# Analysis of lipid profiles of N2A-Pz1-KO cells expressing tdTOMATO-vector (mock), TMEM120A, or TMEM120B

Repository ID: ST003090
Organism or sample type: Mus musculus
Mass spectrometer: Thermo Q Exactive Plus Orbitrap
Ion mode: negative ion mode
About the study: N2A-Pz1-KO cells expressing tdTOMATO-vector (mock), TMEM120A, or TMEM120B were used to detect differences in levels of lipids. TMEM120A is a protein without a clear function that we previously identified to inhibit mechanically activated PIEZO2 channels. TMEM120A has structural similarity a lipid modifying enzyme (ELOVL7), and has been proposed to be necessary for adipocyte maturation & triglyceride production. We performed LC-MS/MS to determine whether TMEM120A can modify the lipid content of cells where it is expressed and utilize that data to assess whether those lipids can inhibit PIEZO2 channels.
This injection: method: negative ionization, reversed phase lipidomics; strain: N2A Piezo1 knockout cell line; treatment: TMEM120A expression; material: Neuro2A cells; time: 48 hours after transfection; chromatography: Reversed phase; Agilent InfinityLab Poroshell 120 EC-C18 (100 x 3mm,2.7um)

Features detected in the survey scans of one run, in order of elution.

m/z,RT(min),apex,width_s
698.363,9.43,6.1e4,13
1120.671,9.43,5.4e4,8
411.084,9.43,4.8e4,9
253.144,9.43,4.7e4,14
800.357,9.44,9.8e4,11
666.361,9.44,7.0e4,11
608.319,9.44,6.5e4,15
412.343,9.44,6.3e4,9
218.958,9.44,4.0e4,21
257.212,9.45,7.8e4,8
622.334,9.45,7.4e4,9
481.312,9.45,7.3e4,8
1157.699,9.45,4.7e4,8
612.305,9.45,4.3e4,10
649.335,9.45,4.2e4,13
267.160,9.45,4.2e4,24
470.254,9.45,4.2e4,13
202.038,9.45,3.9e4,4
506.324,9.45,1.3e5,5
361.274,9.45,7.9e4,8
233.045,9.45,6.5e4,7
763.328,9.45,5.3e4,11
579.306,9.46,1.0e5,10
602.328,9.46,9.8e4,10
783.432,9.46,5.1e4,12
568.325,9.46,4.8e4,11
1103.632,9.46,4.7e4,10
775.406,9.46,4.5e4,10
783.488,9.46,4.3e4,7
608.296,9.47,3.1e5,11
201.025,9.47,1.5e5,15
557.320,9.47,1.0e5,11
690.301,9.47,9.4e4,6
428.338,9.47,5.3e4,10
650.403,9.47,4.5e4,15
1047.643,9.48,9.8e4,12
715.368,9.48,5.1e4,15
574.315,9.48,5.0e4,19
497.167,9.48,4.5e4,31
281.173,9.49,2.3e5,7
